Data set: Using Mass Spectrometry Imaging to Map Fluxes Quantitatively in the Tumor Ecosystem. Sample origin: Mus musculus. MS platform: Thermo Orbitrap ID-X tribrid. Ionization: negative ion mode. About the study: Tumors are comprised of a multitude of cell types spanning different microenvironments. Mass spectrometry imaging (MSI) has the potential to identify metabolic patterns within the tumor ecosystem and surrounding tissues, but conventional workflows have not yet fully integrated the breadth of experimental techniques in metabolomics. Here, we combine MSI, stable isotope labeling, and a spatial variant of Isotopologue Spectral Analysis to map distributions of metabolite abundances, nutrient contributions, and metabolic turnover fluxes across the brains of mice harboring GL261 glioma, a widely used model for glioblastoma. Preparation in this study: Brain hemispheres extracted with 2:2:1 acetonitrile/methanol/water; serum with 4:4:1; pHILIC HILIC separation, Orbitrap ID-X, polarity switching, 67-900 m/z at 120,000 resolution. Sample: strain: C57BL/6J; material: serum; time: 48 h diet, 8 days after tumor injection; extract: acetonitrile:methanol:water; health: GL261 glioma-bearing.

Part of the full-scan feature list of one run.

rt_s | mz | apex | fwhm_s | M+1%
847 | 91.031 | 1.5e4 | 11 | -
847 | 448.790 | 8.8e3 | 9 | -
847 | 234.896 | 8.8e3 | 25 | -
847 | 340.859 | 8.4e3 | 11 | -
847 | 180.952 | 7.6e3 | 13 | -
847 | 180.953 | 7.3e3 | 9 | -
847 | 462.797 | 6.3e3 | 7 | -
847 | 396.825 | 6.1e3 | 9 | -
847 | 314.879 | 4.9e3 | 11 | -
847 | 184.929 | 4.2e3 | 11 | -
847 | 318.876 | 3.5e3 | 9 | -
847 | 317.862 | 3.3e3 | 14 | -
847 | 166.936 | 3.2e3 | 9 | -
847 | 262.877 | 2.8e3 | 9 | -
849 | 220.888 | 8.2e4 | 11 | -
849 | 72.970 | 4.7e4 | 7 | -
849 | 234.894 | 1.5e4 | 14 | -
849 | 274.889 | 1.3e4 | 11 | -
849 | 382.818 | 7.8e3 | 9 | -
849 | 194.908 | 7.7e3 | 14 | -
849 | 356.833 | 7.3e3 | 18 | -
849 | 222.885 | 5.3e3 | 11 | -
849 | 304.870 | 5.1e3 | 9 | -
849 | 412.800 | 5.0e3 | 16 | -
849 | 252.905 | 5.0e3 | 23 | -
849 | 464.764 | 4.9e3 | 9 | -
849 | 296.894 | 4.8e3 | 27 | -
849 | 478.771 | 4.3e3 | 11 | -
849 | 255.225 | 3.6e3 | 25 | -
849 | 344.823 | 3.3e3 | 9 | -
849 | 282.887 | 3.2e3 | 11 | -
849 | 330.853 | 2.7e3 | 14 | -
851 | 198.905 | 3.6e4 | 11 | -
851 | 276.854 | 2.1e4 | 11 | -
851 | 290.861 | 1.5e4 | 18 | -
851 | 342.826 | 1.4e4 | 11 | -
851 | 214.910 | 7.1e3 | 18 | -
851 | 160.953 | 6.4e3 | 14 | -
851 | 118.958 | 6.2e3 | 14 | -
851 | 158.970 | 5.6e3 | 14 | -
